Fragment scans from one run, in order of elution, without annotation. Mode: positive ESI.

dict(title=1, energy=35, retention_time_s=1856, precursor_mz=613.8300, peak_list={425.3997: 16, 546.0327: 25, 556.1965: 32, 563.8734: 8, 566.5289: 28, 576.8996: 38, 578.7401: 25, 580.8551: 11, 586.8888: 78, 589.8633: 39, 591.2578: 43, 593.0433: 30, 594.2270: 29, 597.0417: 9, 600.0056: 42, 601.8697: 43, 603.2556: 70, 604.7609: 100})

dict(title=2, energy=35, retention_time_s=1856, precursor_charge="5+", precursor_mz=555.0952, peak_list={438.6757: 18, 444.4344: 32, 481.3690: 13, 544.0055: 14, 544.8601: 11, 546.6153: 17, 582.9244: 11, 601.8491: 15, 602.6076: 19, 657.6600: 100, 658.6579: 25, 666.1448: 12, 689.7353: 23, 695.7275: 41, 696.4921: 11, 717.6573: 12, 1961.1298: 14, 1993.5959: 25})

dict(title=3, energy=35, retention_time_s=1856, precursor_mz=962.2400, peak_list={637.4960: 11, 702.1678: 13, 760.2631: 20, 777.5151: 28, 803.8223: 30, 815.4075: 12, 841.3241: 23, 849.7208: 44, 867.7830: 29, 874.4664: 35, 892.3776: 18, 908.0216: 21, 917.0991: 100, 926.3889: 36, 935.6203: 97, 937.3220: 57, 940.7661: 86, 944.9576: 21})

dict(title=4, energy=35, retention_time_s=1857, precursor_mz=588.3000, peak_list={228.0968: 7, 343.3580: 6, 356.3033: 21, 361.1849: 16, 427.3633: 5, 438.2276: 4, 444.0115: 4, 455.2170: 100, 527.9510: 4, 555.6846: 4, 568.5063: 5, 569.8160: 10, 570.7130: 17, 571.6415: 8, 574.9478: 8, 575.8861: 7, 576.8345: 12, 579.7952: 7})

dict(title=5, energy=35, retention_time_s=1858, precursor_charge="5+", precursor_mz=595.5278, peak_list={546.6663: 62, 548.9948: 12, 552.7510: 100, 559.8141: 13, 574.5983: 22, 575.5442: 20, 577.8113: 15, 579.1041: 33, 581.4596: 27, 582.2448: 26, 585.0109: 41, 586.1206: 19, 690.4000: 21, 743.6335: 15, 749.6335: 16, 1933.3937: 22, 1976.4135: 17, 1987.2780: 34})

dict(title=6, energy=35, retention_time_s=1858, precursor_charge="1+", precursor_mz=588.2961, peak_list={228.0958: 7, 356.1634: 26, 361.3049: 15, 427.3073: 5, 438.1000: 5, 455.3080: 100, 547.8296: 6, 553.1556: 5, 556.4577: 10, 560.5602: 6, 564.2651: 5, 570.1367: 14, 571.0164: 12, 571.6784: 6, 573.6290: 7, 575.4140: 9, 576.4705: 9, 577.4977: 6})

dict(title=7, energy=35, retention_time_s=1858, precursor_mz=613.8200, peak_list={566.4756: 24, 569.4178: 14, 571.8395: 10, 585.4877: 14, 587.1292: 12, 588.7940: 10, 590.8200: 15, 592.7872: 19, 594.2033: 11, 595.2099: 20, 595.9987: 16, 596.8310: 21, 597.8100: 73, 599.6605: 46, 601.4432: 63, 603.4521: 100, 604.5156: 35, 605.2669: 16})

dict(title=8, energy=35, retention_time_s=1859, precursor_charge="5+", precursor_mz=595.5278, peak_list={546.6852: 32, 549.1550: 20, 552.5305: 100, 556.1907: 13, 559.6791: 18, 564.8479: 15, 574.2599: 16, 575.3059: 11, 577.7958: 15, 579.2254: 12, 581.0316: 41, 582.0639: 29, 584.9060: 46, 690.5867: 19, 694.7762: 12, 739.4802: 11, 743.8221: 17, 1969.5226: 11})

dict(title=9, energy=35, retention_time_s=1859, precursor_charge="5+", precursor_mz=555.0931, peak_list={444.5069: 20, 487.1895: 20, 534.0294: 18, 541.4678: 27, 542.3819: 17, 544.4579: 31, 546.0268: 19, 583.0001: 23, 602.1517: 29, 657.6741: 100, 658.6317: 18, 689.8375: 41, 695.4864: 19, 717.7307: 26, 1967.9628: 39, 1979.7374: 50, 1986.7302: 27, 1998.5608: 23})

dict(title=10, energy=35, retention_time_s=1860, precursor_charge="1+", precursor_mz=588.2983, peak_list={228.0645: 8, 343.1633: 4, 356.2405: 33, 361.1535: 13, 427.1694: 5, 455.2117: 100, 529.6541: 4, 555.7198: 6, 565.8017: 4, 569.4532: 10, 570.3574: 15, 571.2282: 8, 573.8078: 4, 575.4620: 6, 576.6624: 8, 577.4529: 9, 578.4348: 6, 579.5871: 7})

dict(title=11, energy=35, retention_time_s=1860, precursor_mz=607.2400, peak_list={375.2556: 27, 446.3535: 5, 456.2163: 5, 473.3167: 23, 474.1630: 100, 538.3913: 4, 557.5731: 8, 570.8392: 7, 573.0822: 4, 584.1415: 6, 586.4835: 5, 588.3074: 8, 589.5099: 22, 592.2921: 4, 594.6030: 17, 595.9168: 17, 597.0397: 13, 597.8412: 9})

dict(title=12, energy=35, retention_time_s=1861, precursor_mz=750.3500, peak_list={588.5811: 8, 602.7452: 10, 666.5251: 10, 668.5676: 8, 684.9748: 8, 696.3541: 36, 710.0829: 7, 713.8660: 19, 714.5034: 13, 717.2148: 10, 723.5202: 11, 725.9217: 7, 729.3492: 7, 732.2934: 100, 733.6260: 8, 735.1260: 8, 736.2734: 9, 737.1607: 8})

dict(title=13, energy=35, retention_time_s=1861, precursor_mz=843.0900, peak_list={246.0447: 45, 319.2039: 23, 701.6995: 34, 721.7253: 22, 727.5336: 22, 728.3936: 37, 743.4154: 25, 768.7832: 100, 772.1817: 26, 793.0543: 30, 803.2689: 91, 811.6307: 96, 819.0156: 79, 819.7911: 32, 824.5319: 37, 825.3928: 53, 832.0629: 41, 836.3335: 22})

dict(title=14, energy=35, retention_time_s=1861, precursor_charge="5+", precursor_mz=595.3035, peak_list={546.7556: 57, 552.7867: 58, 556.1788: 17, 559.7985: 29, 574.5295: 17, 575.4673: 17, 578.9280: 12, 581.6131: 49, 582.4540: 23, 585.0138: 61, 586.3120: 18, 703.9929: 12, 743.5488: 14, 749.8878: 15, 1913.8239: 100, 1969.0822: 12, 1969.9417: 34, 1977.7620: 25})

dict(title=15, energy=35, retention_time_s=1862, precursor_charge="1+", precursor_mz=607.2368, peak_list={361.2150: 6, 374.3865: 9, 375.1685: 23, 446.0955: 6, 456.0488: 4, 473.1539: 12, 474.1619: 100, 564.3334: 5, 566.4973: 5, 574.8283: 13, 584.9467: 5, 589.0203: 19, 589.9717: 8, 593.0578: 4, 594.2038: 8, 595.3797: 9, 597.5965: 18, 600.4292: 4})

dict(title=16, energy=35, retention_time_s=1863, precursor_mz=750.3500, peak_list={434.1446: 16, 447.9749: 7, 536.3296: 6, 632.9146: 6, 645.0342: 7, 678.3862: 12, 679.0598: 7, 681.5194: 5, 696.2759: 26, 714.3288: 67, 715.3235: 44, 717.6575: 9, 719.7928: 14, 722.3886: 29, 732.3294: 100, 733.4155: 19, 736.0165: 18, 739.5203: 26})

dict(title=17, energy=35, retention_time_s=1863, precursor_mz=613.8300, peak_list={550.6168: 26, 566.2938: 30, 569.5303: 31, 570.6933: 24, 580.0716: 27, 586.7573: 28, 594.2982: 36, 595.5699: 51, 596.4053: 28, 597.4132: 74, 598.1986: 54, 599.8478: 60, 600.5653: 20, 601.2980: 79, 602.6993: 80, 603.5219: 100, 604.4688: 29, 605.2199: 57})

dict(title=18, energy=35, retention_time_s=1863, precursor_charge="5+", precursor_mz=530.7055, peak_list={508.1214: 8, 517.3131: 9, 606.1531: 19, 626.1838: 19, 627.5870: 8, 630.4423: 75, 631.4474: 71, 634.0069: 12, 634.7789: 100, 803.1516: 17, 803.8409: 8, 1954.4452: 31, 1956.4938: 19, 1970.2758: 9, 1974.3119: 11, 1983.3995: 18, 1984.7035: 9, 1993.3694: 9})

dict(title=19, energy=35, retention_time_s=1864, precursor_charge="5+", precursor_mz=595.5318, peak_list={530.8018: 21, 546.5771: 30, 552.6746: 45, 559.8115: 31, 574.4189: 32, 575.2118: 24, 577.1212: 18, 577.7849: 31, 578.5110: 25, 579.1863: 33, 581.5269: 65, 582.2427: 45, 585.1328: 100, 743.9993: 22, 1887.6263: 17, 1924.3143: 16, 1997.2823: 57, 1999.5139: 27})

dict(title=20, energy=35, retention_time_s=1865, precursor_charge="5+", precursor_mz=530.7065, peak_list={499.0566: 11, 508.1224: 14, 577.5859: 10, 582.8424: 9, 606.3627: 16, 617.9946: 11, 623.4432: 13, 630.4949: 99, 631.5261: 94, 632.4455: 11, 634.1644: 19, 634.9042: 100, 635.6254: 16, 769.6379: 9, 803.2218: 31, 1978.0643: 28, 1997.1058: 16, 1998.5989: 19})

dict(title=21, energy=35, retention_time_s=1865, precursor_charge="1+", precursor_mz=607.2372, peak_list={361.1538: 3, 375.0913: 26, 474.0535: 100, 538.3690: 6, 553.5925: 5, 563.0381: 4, 571.0341: 4, 571.6520: 4, 578.6163: 6, 588.4161: 4, 589.3867: 14, 590.5768: 4, 592.7877: 8, 593.7314: 7, 594.6484: 4, 595.4575: 4, 597.5165: 9, 598.4563: 5})

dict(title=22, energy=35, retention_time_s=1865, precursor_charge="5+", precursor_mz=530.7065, peak_list={581.5596: 11, 602.1958: 9, 606.0709: 13, 626.0096: 9, 629.9429: 8, 630.5875: 100, 631.6744: 62, 634.1908: 14, 635.0109: 87, 769.5173: 10, 803.0676: 27, 803.6894: 19, 1877.6106: 18, 1938.0009: 9, 1953.7025: 49, 1956.1853: 14, 1963.2673: 20, 1970.7170: 33})

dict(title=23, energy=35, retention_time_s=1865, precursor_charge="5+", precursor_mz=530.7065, peak_list={499.1171: 9, 504.5816: 4, 580.9370: 4, 588.0190: 5, 606.2948: 14, 626.0970: 6, 627.1887: 8, 630.3633: 98, 631.5059: 71, 633.8001: 9, 634.8077: 100, 639.4573: 5, 667.5994: 6, 736.5832: 8, 769.5388: 9, 803.2526: 28, 1974.1549: 12, 1982.1448: 5})

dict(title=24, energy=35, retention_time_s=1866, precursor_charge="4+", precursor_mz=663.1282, peak_list={626.1303: 9, 629.9387: 9, 630.5942: 28, 631.6307: 7, 634.8693: 80, 639.3663: 10, 645.5037: 9, 654.5600: 8, 802.3096: 10, 803.0865: 16, 803.8563: 14, 808.1841: 9, 840.3086: 29, 841.3116: 17, 841.9757: 11, 845.9392: 100, 846.7248: 15, 1960.9662: 7})

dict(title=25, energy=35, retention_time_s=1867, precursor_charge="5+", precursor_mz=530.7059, peak_list={606.5935: 9, 623.1866: 6, 626.0643: 5, 627.1039: 6, 630.4767: 100, 631.6536: 51, 634.2361: 13, 634.8497: 81, 769.4979: 10, 803.2335: 33, 806.5722: 5, 1905.4182: 8, 1937.0428: 5, 1955.7039: 5, 1979.8832: 8, 1982.7460: 9, 1987.1741: 13, 1990.4216: 6})

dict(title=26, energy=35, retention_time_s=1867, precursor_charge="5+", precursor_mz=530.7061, peak_list={507.9343: 8, 581.4233: 4, 596.9855: 6, 602.6951: 7, 606.3623: 10, 623.4411: 10, 626.4515: 8, 627.5490: 6, 629.7470: 5, 630.4891: 83, 631.5082: 68, 634.2321: 14, 634.9233: 100, 639.4952: 7, 769.5114: 4, 803.2432: 23, 804.1520: 6, 1968.3552: 5})

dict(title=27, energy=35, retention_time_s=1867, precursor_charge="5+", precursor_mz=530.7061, peak_list={606.3133: 20, 626.1197: 9, 627.5021: 8, 629.8408: 7, 630.5242: 80, 631.5923: 80, 634.1588: 18, 634.9351: 100, 736.6219: 6, 769.4995: 6, 797.3664: 6, 803.3207: 21, 806.5550: 6, 1856.5961: 7, 1932.3225: 9, 1975.7722: 7, 1984.4244: 7, 1997.1257: 37})

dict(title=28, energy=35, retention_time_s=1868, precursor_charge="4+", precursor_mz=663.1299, peak_list={630.3455: 7, 631.2939: 4, 634.5750: 5, 635.2244: 13, 802.7541: 4, 803.5624: 4, 807.8024: 2, 839.9999: 5, 841.1794: 9, 846.1315: 28, 1948.6628: 2, 1953.8309: 100, 1963.8802: 7, 1976.1375: 3, 1976.7850: 3, 1989.6798: 2, 1993.9841: 2})

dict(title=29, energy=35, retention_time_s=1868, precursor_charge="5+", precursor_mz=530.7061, peak_list={606.3764: 11, 626.0828: 9, 627.1915: 9, 630.4881: 84, 631.5674: 48, 633.9534: 11, 634.8415: 100, 769.4258: 10, 802.9818: 21, 803.6923: 15, 1860.4758: 8, 1891.7937: 43, 1924.4220: 9, 1947.6566: 21, 1968.5579: 13, 1973.9329: 22, 1981.1007: 33, 1991.8502: 9})

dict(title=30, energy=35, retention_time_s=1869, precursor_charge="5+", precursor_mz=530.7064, peak_list={581.7372: 6, 606.4747: 14, 625.9151: 8, 630.4490: 62, 631.5917: 45, 634.8165: 79, 769.5309: 9, 803.1596: 14, 803.8282: 8, 1885.9620: 8, 1917.4628: 15, 1932.7238: 10, 1950.0979: 5, 1961.4401: 5, 1983.5436: 4, 1989.0038: 5, 1997.2693: 100, 1998.0647: 8})

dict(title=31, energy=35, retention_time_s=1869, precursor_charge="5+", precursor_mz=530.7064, peak_list={504.6287: 7, 606.4249: 18, 626.1388: 8, 627.2800: 10, 630.4661: 100, 631.6295: 55, 634.1299: 32, 634.8006: 100, 769.5735: 8, 803.1592: 25, 1904.3854: 9, 1919.1617: 7, 1928.4510: 10, 1929.3551: 17, 1966.1790: 8, 1972.5248: 46, 1983.9164: 13, 1998.8053: 17})

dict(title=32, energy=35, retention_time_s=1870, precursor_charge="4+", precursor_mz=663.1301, peak_list={630.2794: 23, 634.7827: 36, 803.6115: 16, 840.0876: 17, 841.8657: 14, 845.5290: 16, 846.1469: 62, 1904.7781: 13, 1932.4293: 16, 1936.8523: 18, 1953.8645: 15, 1969.5819: 100, 1975.2643: 25, 1978.0970: 18, 1985.8119: 67, 1987.1266: 62, 1995.6664: 35, 1997.7518: 25})

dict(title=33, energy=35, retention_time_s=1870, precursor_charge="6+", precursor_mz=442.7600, peak_list={499.0270: 71, 499.6789: 18, 501.0877: 16, 502.3363: 56, 504.0906: 17, 504.6935: 71, 505.5409: 24, 508.1303: 88, 536.1846: 20, 581.4019: 16, 1934.5858: 11, 1942.0057: 14, 1943.3292: 13, 1947.9681: 22, 1971.3615: 16, 1979.4329: 16, 1988.6119: 100, 1998.1095: 10})

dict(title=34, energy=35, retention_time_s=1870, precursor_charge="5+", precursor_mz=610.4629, peak_list={497.9171: 32, 583.6358: 58, 589.8006: 22, 593.0887: 24, 596.6549: 31, 598.4222: 23, 599.3527: 31, 600.3749: 78, 601.6197: 66, 603.8045: 26, 702.8331: 100, 707.3223: 55, 723.9680: 27, 724.7806: 46, 728.9930: 31, 1913.2596: 23, 1972.5995: 72, 1973.2279: 51})

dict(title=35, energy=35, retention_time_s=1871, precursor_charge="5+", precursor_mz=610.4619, peak_list={497.9098: 23, 563.4440: 24, 583.6417: 43, 596.9601: 49, 598.1965: 30, 600.3644: 100, 601.7878: 60, 603.4896: 20, 702.8802: 64, 703.7740: 18, 707.1594: 30, 707.7930: 15, 724.2825: 54, 725.0949: 29, 729.0153: 38, 734.7684: 14, 1961.7784: 20, 1997.4124: 13})

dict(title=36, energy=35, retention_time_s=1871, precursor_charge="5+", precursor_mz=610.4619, peak_list={583.3028: 39, 596.6904: 39, 600.2867: 50, 601.6434: 33, 702.6174: 36, 703.2521: 22, 707.2475: 20, 716.0562: 14, 718.1526: 14, 724.4446: 25, 729.0735: 35, 1864.5350: 14, 1890.2457: 100, 1927.5066: 47, 1960.8834: 18, 1964.9432: 26, 1982.7831: 26, 1995.7460: 22})

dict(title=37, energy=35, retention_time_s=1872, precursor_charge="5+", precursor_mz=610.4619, peak_list={583.4332: 47, 589.9016: 51, 596.8896: 46, 598.1812: 35, 600.1251: 100, 601.7444: 79, 702.7173: 60, 703.5804: 38, 707.2834: 63, 708.3622: 29, 724.6784: 65, 729.0749: 64, 1922.5613: 29, 1965.8225: 39, 1972.1744: 33, 1991.6311: 48, 1993.6438: 59, 1998.1262: 46})

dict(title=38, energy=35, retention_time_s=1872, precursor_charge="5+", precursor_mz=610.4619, peak_list={563.4228: 35, 583.5246: 81, 593.2864: 38, 596.1213: 31, 596.8820: 43, 597.8754: 52, 598.6703: 51, 600.0502: 90, 600.7979: 38, 601.7177: 77, 702.7661: 100, 703.8643: 35, 707.3946: 97, 724.2519: 75, 724.8953: 58, 729.1920: 100, 730.5969: 48, 1982.0282: 35})

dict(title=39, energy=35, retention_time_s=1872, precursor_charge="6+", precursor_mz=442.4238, peak_list={416.0875: 11, 420.8882: 6, 478.4422: 8, 499.0735: 55, 500.9979: 11, 502.4557: 37, 504.7679: 100, 507.9131: 31, 508.5417: 31, 536.5358: 10, 540.7905: 6, 581.4507: 13, 602.0983: 6, 1941.3674: 6, 1948.6422: 15, 1962.4691: 9, 1980.5380: 6, 1999.0953: 13})

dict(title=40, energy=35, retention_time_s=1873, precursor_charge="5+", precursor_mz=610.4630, peak_list={583.2580: 18, 589.7886: 8, 593.2812: 9, 594.4312: 8, 598.0799: 14, 600.2315: 33, 601.5674: 29, 702.7487: 19, 703.5725: 10, 706.9427: 8, 724.5027: 24, 728.6368: 15, 729.4396: 27, 730.6248: 10, 1948.3859: 100, 1964.8290: 44, 1975.0519: 8, 1990.6124: 100})

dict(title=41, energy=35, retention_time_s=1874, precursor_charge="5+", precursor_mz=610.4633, peak_list={497.7816: 25, 583.5071: 55, 589.8444: 23, 596.5854: 53, 598.1523: 55, 600.3579: 100, 601.7526: 68, 698.1727: 29, 702.7736: 70, 706.9595: 20, 707.6298: 47, 724.8017: 58, 728.7703: 52, 729.4643: 29, 735.1357: 22, 1946.2059: 23, 1975.8445: 85, 1993.9310: 35})

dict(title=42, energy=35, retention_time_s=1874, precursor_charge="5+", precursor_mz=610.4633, peak_list={583.2766: 20, 590.1143: 18, 593.3834: 25, 596.8659: 18, 597.9921: 13, 600.1662: 59, 601.5214: 26, 702.6648: 43, 707.3642: 24, 724.4510: 32, 729.1711: 25, 1900.8049: 27, 1918.4532: 18, 1961.2719: 16, 1993.0485: 16, 1995.0341: 92, 1997.8138: 19, 1999.0753: 100})

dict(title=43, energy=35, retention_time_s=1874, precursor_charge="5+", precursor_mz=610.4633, peak_list={563.2652: 24, 583.5695: 54, 596.7572: 42, 598.1002: 65, 600.3106: 100, 601.3123: 24, 601.9299: 59, 695.9649: 23, 702.8553: 72, 707.2484: 50, 724.4574: 73, 725.2315: 22, 729.1601: 70, 734.5140: 30, 1972.5364: 25, 1981.6635: 52, 1986.0378: 24, 1998.4301: 23})

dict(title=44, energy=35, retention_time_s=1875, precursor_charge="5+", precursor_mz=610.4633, peak_list={583.5735: 21, 600.2383: 21, 601.3264: 19, 602.1472: 20, 603.7037: 35, 707.4177: 30, 724.4753: 47, 729.1948: 43, 1789.9720: 23, 1818.5416: 20, 1885.0457: 20, 1940.2831: 59, 1968.7103: 31, 1979.9412: 21, 1985.3934: 97, 1989.0680: 82, 1995.5950: 22, 1997.7449: 100})

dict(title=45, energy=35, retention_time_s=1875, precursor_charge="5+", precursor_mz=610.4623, peak_list={563.5137: 18, 583.5434: 49, 589.8758: 25, 593.3986: 29, 596.6607: 48, 597.9645: 28, 600.2228: 100, 602.0107: 38, 702.8242: 81, 707.2950: 38, 724.0826: 36, 724.7402: 30, 728.3753: 24, 729.1650: 57, 730.3716: 27, 735.1061: 24, 1982.2218: 86, 1983.1873: 18})

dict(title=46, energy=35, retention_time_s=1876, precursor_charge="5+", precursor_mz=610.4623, peak_list={497.8872: 18, 563.3124: 31, 583.3477: 32, 584.0950: 19, 593.6955: 20, 596.7621: 34, 597.7730: 16, 598.5323: 29, 600.3080: 100, 601.6350: 47, 698.2576: 18, 702.8184: 71, 703.7519: 23, 707.3779: 62, 724.7136: 69, 729.2381: 57, 730.4509: 17, 734.9115: 20})

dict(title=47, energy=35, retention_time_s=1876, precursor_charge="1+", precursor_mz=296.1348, peak_list={164.1023: 100})

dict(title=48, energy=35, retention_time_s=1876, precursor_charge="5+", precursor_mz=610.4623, peak_list={583.1439: 44, 593.7900: 34, 596.5057: 46, 598.2010: 40, 600.1835: 100, 601.7271: 68, 688.4256: 23, 702.7507: 87, 707.2029: 73, 719.6897: 25, 724.6345: 78, 727.9647: 21, 728.9133: 68, 730.0687: 20, 1915.7128: 24, 1979.1464: 25, 1985.0105: 49, 1988.6951: 22})

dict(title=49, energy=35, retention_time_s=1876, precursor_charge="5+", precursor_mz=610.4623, peak_list={563.2313: 20, 583.5206: 40, 590.4068: 21, 593.7274: 20, 596.9166: 43, 597.9424: 27, 600.2769: 100, 601.5788: 55, 702.8747: 71, 704.0974: 33, 706.9061: 32, 707.6521: 48, 724.1749: 22, 724.8024: 52, 729.1095: 54, 1973.1117: 31, 1987.4929: 48, 1996.2821: 23})

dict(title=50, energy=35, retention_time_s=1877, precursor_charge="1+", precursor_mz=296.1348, peak_list={163.9871: 100})

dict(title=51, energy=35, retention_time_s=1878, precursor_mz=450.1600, peak_list={253.1216: 2, 271.0319: 100, 301.9005: 2, 410.1434: 3, 413.9248: 5, 415.0468: 2, 417.3692: 3, 421.4338: 2, 431.3569: 10, 432.3437: 19, 433.1703: 4, 437.9975: 10, 438.6574: 8, 440.4925: 8, 441.3816: 10, 442.3612: 3})

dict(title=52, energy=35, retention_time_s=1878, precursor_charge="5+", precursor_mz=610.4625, peak_list={498.0357: 22, 563.3001: 22, 583.5325: 35, 596.7772: 43, 599.7346: 23, 600.3379: 100, 601.8148: 59, 603.3502: 20, 702.6986: 88, 703.6340: 21, 707.1943: 40, 707.9991: 21, 724.1840: 21, 724.9656: 76, 728.5989: 28, 729.4722: 35, 1967.0822: 57, 1990.7927: 21})

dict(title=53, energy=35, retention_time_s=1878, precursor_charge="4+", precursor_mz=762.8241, peak_list={728.7620: 53, 729.4895: 68, 737.2416: 31, 745.3412: 54, 750.0841: 82, 754.1984: 25, 936.6852: 100, 942.6533: 29, 965.4016: 41, 966.2480: 28, 1903.1385: 25, 1922.3634: 51, 1924.8995: 21, 1950.1422: 58, 1962.9594: 56, 1989.2858: 56, 1992.8870: 36, 1998.2797: 49})

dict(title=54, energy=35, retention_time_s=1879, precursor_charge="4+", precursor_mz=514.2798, peak_list={505.6639: 7, 538.0683: 5, 597.5119: 3, 604.0474: 7, 620.2488: 4, 632.3460: 4, 635.6194: 11, 641.7040: 100, 662.4122: 3, 796.0228: 7, 796.6840: 4, 1849.8524: 3, 1956.8494: 6, 1963.8160: 23, 1972.5756: 11, 1988.1160: 9, 1991.5160: 4, 1995.6252: 4})

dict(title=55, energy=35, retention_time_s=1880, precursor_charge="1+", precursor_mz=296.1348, peak_list={164.0992: 100})

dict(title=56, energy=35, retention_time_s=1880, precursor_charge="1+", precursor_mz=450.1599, peak_list={183.1023: 4, 242.2715: 2, 271.1200: 100, 338.9666: 2, 354.6866: 3, 367.3512: 3, 379.0557: 3, 429.1543: 8, 431.2926: 8, 432.3913: 21, 436.3847: 15, 440.8271: 2})

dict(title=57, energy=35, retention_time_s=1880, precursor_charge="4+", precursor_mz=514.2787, peak_list={505.1197: 6, 604.0268: 10, 635.5518: 11, 641.7288: 100, 796.2457: 8, 1910.8698: 8, 1916.8074: 35, 1925.4387: 14, 1956.5507: 5, 1964.5917: 52, 1970.9431: 14, 1980.3497: 39, 1984.3143: 6, 1987.8563: 31, 1989.9510: 15, 1992.6150: 72, 1994.7220: 6, 1999.0302: 13})

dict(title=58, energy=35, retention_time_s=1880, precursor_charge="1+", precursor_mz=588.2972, peak_list={200.0398: 3, 228.0755: 6, 343.2220: 4, 344.2377: 2, 356.2258: 34, 357.1452: 7, 361.1935: 16, 362.2525: 2, 427.2624: 2, 455.2399: 100, 456.2504: 27, 535.3351: 3, 552.5897: 3, 568.4557: 3, 570.3018: 4, 571.2825: 6, 579.9415: 3, 581.6049: 3})

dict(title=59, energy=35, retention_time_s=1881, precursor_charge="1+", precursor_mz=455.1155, peak_list={205.0966: 2, 290.9412: 3, 293.0820: 100, 294.1163: 7, 303.1465: 3, 374.3629: 3, 409.0633: 3, 413.2386: 8, 416.9847: 4, 421.6885: 5, 426.7235: 10, 431.3346: 5, 438.8051: 13, 442.4922: 4, 443.5255: 23, 445.4445: 3})

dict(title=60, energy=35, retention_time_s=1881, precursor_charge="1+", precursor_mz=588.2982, peak_list={228.1224: 6, 339.1599: 3, 343.3108: 7, 356.2258: 32, 361.2194: 20, 427.2828: 4, 438.2203: 4, 455.2195: 100, 555.8158: 3, 566.3967: 3, 569.7852: 3, 570.4645: 5, 571.3172: 5})

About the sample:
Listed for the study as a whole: food metagenome, blank sample
Acquired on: LTQ-FT (Thermo Fisher Scientific)
Sample: food: Bread; organism: food metagenome
Project: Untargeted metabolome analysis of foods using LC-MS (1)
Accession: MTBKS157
